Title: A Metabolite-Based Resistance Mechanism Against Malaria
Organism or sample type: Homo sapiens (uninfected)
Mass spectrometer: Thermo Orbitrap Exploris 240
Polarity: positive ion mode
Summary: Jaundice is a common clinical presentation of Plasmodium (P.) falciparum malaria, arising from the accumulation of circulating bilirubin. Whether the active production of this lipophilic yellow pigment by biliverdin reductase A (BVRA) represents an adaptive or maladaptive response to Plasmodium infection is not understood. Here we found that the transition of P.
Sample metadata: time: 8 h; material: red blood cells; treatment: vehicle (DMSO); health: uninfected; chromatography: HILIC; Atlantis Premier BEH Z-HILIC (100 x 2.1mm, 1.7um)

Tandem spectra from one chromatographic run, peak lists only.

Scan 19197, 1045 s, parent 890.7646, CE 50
467.1889 33
553.3055 53
654.3577 92
655.3609 44
749.4413 29
767.4461 100
768.4438 44
772.4252 34
813.4227 35
866.4981 54

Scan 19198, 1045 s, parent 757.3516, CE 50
427.7305 48
441.1855 38
467.1921 49
513.4800 44
538.2191 39
553.3139 50
571.1606 39
654.3611 100
693.3798 52
753.5059 57

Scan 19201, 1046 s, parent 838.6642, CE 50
89.0006 33
110.0711 100
120.0815 53
162.9274 33
200.9613 39
447.0699 36

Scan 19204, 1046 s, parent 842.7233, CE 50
595.9273 76
643.5200 100

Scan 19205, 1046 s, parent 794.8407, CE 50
94.2133 91
110.0715 84
118.5050 100
129.6945 83
167.0040 67
228.4235 96
484.3755 76

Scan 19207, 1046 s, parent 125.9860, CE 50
53.1848 100
71.5492 98
100.8652 94

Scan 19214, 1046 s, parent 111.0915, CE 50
70.0651 20
111.0916 100

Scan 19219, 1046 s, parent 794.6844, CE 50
228.4346 100
259.5666 79

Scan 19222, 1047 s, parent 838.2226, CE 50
403.6730 88
415.5611 100
437.4599 83
630.9103 92

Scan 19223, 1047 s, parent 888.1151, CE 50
94.0194 28
110.0715 100
110.9225 30
121.1225 30
158.8022 34
257.9446 39
379.2565 31

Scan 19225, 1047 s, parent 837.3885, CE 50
110.0715 100
220.7817 28
281.8437 27
384.3444 28
392.2642 32

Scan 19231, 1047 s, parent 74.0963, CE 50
46.0651 11
74.0964 100

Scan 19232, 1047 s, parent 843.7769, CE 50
443.3579 88
459.7145 76
620.1857 81
663.8712 90
668.3925 100

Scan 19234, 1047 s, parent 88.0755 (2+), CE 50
41.1134 8
43.0179 26
70.0651 79
71.0491 8
88.0757 100
119.4111 7

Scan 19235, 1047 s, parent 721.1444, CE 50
404.1933 77
408.5395 82
417.0890 80
421.7403 74
426.1977 83
435.7957 81
517.2842 76
572.9626 100
645.1996 74
654.3760 91

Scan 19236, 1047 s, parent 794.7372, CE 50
102.6895 81
111.3258 80
228.4290 100
231.7516 83
452.8238 79
653.2462 86

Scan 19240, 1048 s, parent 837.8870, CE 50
590.8227 100

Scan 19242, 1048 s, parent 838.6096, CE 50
110.0712 100
129.1025 47
250.0260 37
344.1360 48

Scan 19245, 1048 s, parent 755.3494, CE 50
86.0941 82
248.8318 85
600.9167 85
744.4855 100

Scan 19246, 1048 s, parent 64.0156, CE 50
42.9424 83
43.2273 90
43.4837 91
45.1294 93
47.7166 93
52.0179 93
56.2930 100
58.4690 88
60.1544 93
60.8175 99

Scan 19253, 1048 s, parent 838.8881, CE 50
91.0268 30
110.0713 100
120.0810 34
138.9840 35
288.2120 35
557.4908 37

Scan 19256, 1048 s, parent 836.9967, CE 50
110.0712 100
284.5853 46
532.0508 42
591.3332 44

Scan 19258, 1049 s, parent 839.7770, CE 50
94.3508 32
102.3663 31
110.0716 100
130.3802 30
176.0583 33
401.6353 33
817.9966 33

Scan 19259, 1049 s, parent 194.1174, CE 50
58.0654 30
107.0493 27
135.0441 100
194.1177 51

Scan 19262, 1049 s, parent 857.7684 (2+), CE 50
211.2304 84
224.8777 84
585.8942 85
613.0104 100
711.3979 98

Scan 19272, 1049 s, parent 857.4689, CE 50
644.2335 97
732.8983 100

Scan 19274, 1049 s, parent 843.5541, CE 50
748.9429 100

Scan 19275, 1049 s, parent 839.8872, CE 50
97.1067 39
110.0716 100
194.9446 37
560.3867 37
622.4497 34

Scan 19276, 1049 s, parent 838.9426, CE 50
102.1304 73
110.0714 100
129.1028 94
198.8137 80
436.9437 78
565.2770 75

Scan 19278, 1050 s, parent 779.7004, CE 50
405.4808 80
553.2011 100

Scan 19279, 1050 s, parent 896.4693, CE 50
636.3568 100

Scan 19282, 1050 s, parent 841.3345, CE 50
466.2762 34
467.1897 43
538.2256 27
546.2571 27
553.3093 62
654.3578 80
767.4449 100
768.4496 44
772.4249 33
772.9251 29

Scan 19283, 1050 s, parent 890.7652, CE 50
441.1950 38
524.2486 39
553.3083 71
654.3625 99
704.3815 36
749.4423 44
767.4450 100
768.4517 58
866.5076 44
880.4860 55

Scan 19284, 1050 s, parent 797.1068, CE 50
498.3193 50
538.2278 61
621.3526 48
654.3491 100
749.4548 61
767.4349 53
772.9303 58
793.6952 55
794.4254 67

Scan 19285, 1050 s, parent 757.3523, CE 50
451.7948 100
749.4171 99

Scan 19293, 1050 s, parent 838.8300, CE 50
110.0713 68
120.0808 100
241.0415 56
353.9358 74
557.5196 60
602.1428 62

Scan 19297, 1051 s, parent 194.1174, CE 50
44.6499 18
45.0334 100
45.4724 20
59.7998 18
65.6459 19
76.4007 20
89.0598 45
97.3247 23
106.6646 18

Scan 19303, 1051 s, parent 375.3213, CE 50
56.1539 74
99.1949 71
121.5221 87
122.2086 73
333.7731 100

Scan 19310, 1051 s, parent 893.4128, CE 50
415.5420 100
447.0508 90

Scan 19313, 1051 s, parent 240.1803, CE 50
51.6475 69
71.9987 64
91.6946 75
94.4985 64
95.4415 56
98.2557 57
228.4308 100
235.0799 58

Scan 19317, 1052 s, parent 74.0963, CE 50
46.0651 10
74.0964 100

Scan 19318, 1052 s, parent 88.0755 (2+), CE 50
41.6183 6
43.0178 31
43.0543 11
57.3046 7
66.5030 8
69.8968 7
70.0650 63
71.0492 9
88.0756 100
104.8872 7

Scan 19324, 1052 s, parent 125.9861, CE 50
53.8663 67
108.0447 100

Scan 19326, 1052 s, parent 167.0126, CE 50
167.1541 100
280.2993 9
479.5110 8

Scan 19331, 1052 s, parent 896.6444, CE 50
501.4413 96
582.7684 100

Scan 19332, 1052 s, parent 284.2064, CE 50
54.2484 97
58.5610 92
180.7423 100
245.6559 93

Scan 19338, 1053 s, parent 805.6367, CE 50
105.0574 37
110.0715 100
135.9853 34
154.9667 36
713.3257 34

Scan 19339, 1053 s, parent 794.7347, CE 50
94.0535 100
228.4153 92
342.8591 76

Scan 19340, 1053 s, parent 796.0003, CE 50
107.7552 81
110.0712 100
147.7155 73
154.6711 79
351.1696 74

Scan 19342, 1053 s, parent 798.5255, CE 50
84.0808 73
86.0965 50
110.0711 100
120.0806 23

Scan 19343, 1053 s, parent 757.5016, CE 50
1877.9689 100
2309.3672 84

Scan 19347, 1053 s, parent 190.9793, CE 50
47.0772 53
65.7024 50
81.0279 52
90.1510 46
105.9629 100
133.7111 59

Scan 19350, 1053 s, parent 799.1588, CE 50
595.1292 100

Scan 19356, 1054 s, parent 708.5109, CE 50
327.0777 73
383.1394 84
408.8651 16
434.1653 17
439.2045 72
478.8277 18
495.2635 100
551.3297 71
607.3904 46
694.8274 16

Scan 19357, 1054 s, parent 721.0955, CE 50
84.0806 76
86.0961 58
110.0713 100
129.1023 45
181.9974 48
299.0871 45

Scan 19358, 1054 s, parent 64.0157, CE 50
47.5110 91
61.3709 100

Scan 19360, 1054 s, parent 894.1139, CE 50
1903.5145 100
2585.8582 98

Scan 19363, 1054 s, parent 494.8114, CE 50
90.9955 76
240.1029 99
246.1185 100
324.0405 77

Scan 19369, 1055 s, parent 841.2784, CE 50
524.2593 49
837.4435 100

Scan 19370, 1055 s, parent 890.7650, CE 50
522.2924 64
553.3061 100
654.3613 98
772.4338 89

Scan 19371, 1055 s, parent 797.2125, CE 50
576.2877 99
767.4449 100

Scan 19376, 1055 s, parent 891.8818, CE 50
110.0710 100
120.0813 34
129.1026 46
562.4675 19

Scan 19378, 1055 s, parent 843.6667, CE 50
110.0711 100
120.0813 17
129.1027 33
204.2429 14
327.3027 17

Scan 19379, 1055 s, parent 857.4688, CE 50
94.0312 73
110.0717 100
129.1026 83
153.9354 68
154.9185 67

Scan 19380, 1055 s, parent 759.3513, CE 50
84.0807 43
94.0457 28
110.0715 100
116.0432 30
212.9451 31

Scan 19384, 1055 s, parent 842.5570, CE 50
110.0713 100
623.7928 25
712.9335 23

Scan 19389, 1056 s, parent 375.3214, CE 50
68.2378 100
75.1616 91
160.8221 88
262.2783 97

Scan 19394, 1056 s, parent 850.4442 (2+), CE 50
202.9814 83
211.5770 82
1015.8251 88
1109.8280 100

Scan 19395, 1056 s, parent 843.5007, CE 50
455.6600 100

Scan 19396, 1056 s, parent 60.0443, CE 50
42.0338 2
43.0178 40
60.0443 100

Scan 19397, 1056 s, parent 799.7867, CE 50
84.0808 68
93.0444 30
110.0713 100
216.1730 25
692.7435 31
791.2850 26

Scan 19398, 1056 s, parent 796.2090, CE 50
92.1006 97
108.5941 88
617.1735 100

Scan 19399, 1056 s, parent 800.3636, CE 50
86.0964 90
110.0711 100
110.9208 83
121.1525 80
212.0415 87

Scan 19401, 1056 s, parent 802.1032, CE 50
97.2278 77
151.3290 88
166.2803 89
195.1935 100
198.8606 86

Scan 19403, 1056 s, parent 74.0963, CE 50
46.0651 11
74.0964 100

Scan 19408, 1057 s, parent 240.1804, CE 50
52.7775 72
58.3090 79
61.5337 74
72.2371 72
125.9297 67
135.8768 100
164.0918 77
169.5808 70
220.5653 79

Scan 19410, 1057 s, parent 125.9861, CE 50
54.2241 46
58.4474 44
65.2928 43
94.5745 55
108.0443 100
108.3626 45
117.8739 43
124.1423 42

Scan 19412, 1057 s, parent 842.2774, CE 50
110.0711 100
120.0805 42
217.1270 34
395.9677 43

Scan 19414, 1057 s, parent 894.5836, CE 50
110.0715 100
163.2529 75
200.0517 71
228.4375 85

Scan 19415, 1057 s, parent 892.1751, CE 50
99.9452 43
110.0712 100
138.8199 52
756.4901 52

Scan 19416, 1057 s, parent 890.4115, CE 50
649.9494 100

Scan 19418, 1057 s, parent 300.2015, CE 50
66.5782 81
138.6329 99
142.3752 98
171.8428 93
223.1951 86
240.7227 100
266.0411 90

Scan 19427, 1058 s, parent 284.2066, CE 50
86.8811 96
89.0600 100
123.9850 89
270.7122 93

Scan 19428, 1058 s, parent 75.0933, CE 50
45.0343 28
46.0650 100
47.0620 30
47.0683 89
50.5788 29

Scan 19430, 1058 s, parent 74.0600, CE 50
46.0651 100

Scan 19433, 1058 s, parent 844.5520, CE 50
110.0716 100
156.2466 86
177.4155 89
663.8478 87

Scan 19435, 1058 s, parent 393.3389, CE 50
60.4962 24
64.2676 24
67.2024 25
73.6882 24
85.8224 26
128.4535 25
151.4951 25
221.2618 26
251.1694 42
322.2537 100

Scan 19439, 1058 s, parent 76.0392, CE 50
55.3063 34
76.0394 100

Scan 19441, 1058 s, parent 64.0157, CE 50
46.3408 100

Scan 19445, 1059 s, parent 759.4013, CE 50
131.0143 100
313.7093 86

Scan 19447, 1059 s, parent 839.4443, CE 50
90.1665 91
200.8795 85
228.4326 99
239.3206 97
285.1475 100

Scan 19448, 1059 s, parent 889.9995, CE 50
110.0710 100
636.6994 84
643.0952 79
835.3334 76
886.7731 82

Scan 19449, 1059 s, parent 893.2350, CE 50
94.1543 80
96.6868 73
101.6331 77
116.4458 82
148.5166 100
195.0884 74

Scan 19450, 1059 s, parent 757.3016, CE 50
84.0807 86
86.0963 91
120.0808 82
298.3501 75
400.1165 85
508.6538 88
690.0193 100

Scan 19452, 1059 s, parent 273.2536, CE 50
53.0956 42
66.3584 48
68.0450 43
73.6975 37
172.7079 44
180.0809 100
190.0553 45
262.3809 44

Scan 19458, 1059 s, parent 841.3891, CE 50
484.7263 99
690.8846 100
796.1134 98

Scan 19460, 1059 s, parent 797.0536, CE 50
83.9909 31
86.7580 31
110.0712 100
120.0800 35
140.5923 34

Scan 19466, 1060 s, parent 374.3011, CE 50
53.6024 94
94.5990 100
116.7969 86
344.4720 78
355.3060 93

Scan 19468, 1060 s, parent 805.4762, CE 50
109.4060 100
197.8754 89

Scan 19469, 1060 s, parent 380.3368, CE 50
58.6082 100
64.7267 98
85.5295 83
87.0239 96
167.5147 98
259.5864 93

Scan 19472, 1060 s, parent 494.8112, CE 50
112.0005 76
126.0994 82
139.1167 95
175.0171 100
316.7294 97
421.3306 91
438.4163 84

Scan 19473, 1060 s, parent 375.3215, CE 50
50.4465 87
57.8737 83
59.2895 84
107.3057 90
109.3614 82
114.1926 100
178.6208 96

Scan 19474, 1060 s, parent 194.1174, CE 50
58.0651 33
107.0492 19
135.0439 100
194.1174 56

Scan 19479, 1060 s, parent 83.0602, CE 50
42.0338 100
83.0602 31

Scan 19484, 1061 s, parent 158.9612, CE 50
42.9500 35
43.6377 36
47.4279 30
48.5859 34
58.2758 30
72.0810 100
108.4978 30
132.2879 35
132.3024 32
155.8495 37

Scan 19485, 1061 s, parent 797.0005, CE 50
422.1494 96
562.7883 100

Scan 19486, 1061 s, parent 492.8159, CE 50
166.6683 100
181.1424 96

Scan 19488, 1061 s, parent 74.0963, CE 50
46.0650 11
74.0963 100

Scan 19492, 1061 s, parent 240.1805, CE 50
75.1708 100
111.8681 77
122.5282 79
135.0947 76
164.4738 80

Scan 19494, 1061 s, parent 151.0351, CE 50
42.0339 31
43.0578 27
45.0335 100
68.9819 49
128.0204 33

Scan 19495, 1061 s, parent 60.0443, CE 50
42.0338 1
43.0178 36
60.0443 100

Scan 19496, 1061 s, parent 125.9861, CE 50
57.4202 87
59.2189 84
71.5057 81
72.8856 90
83.5915 100
108.0446 93

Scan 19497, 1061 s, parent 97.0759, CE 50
55.5840 13
97.0758 100

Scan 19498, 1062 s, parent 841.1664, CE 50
110.0714 100
263.8557 29
271.8533 34
293.8272 38

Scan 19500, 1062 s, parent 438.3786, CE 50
63.1345 85
69.5033 95
85.9856 77
94.1556 80
123.4444 79
179.5118 77
192.6735 100
217.3295 74
430.6671 72

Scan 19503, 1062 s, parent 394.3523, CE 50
65.9474 54
66.9044 58
155.1938 63
323.2579 100

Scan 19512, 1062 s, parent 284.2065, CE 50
69.0510 100
87.8723 85
89.0600 86
163.1607 83

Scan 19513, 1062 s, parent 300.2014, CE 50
70.2440 89
86.9968 100
122.4640 97
133.9782 87
167.7656 91
186.2160 96
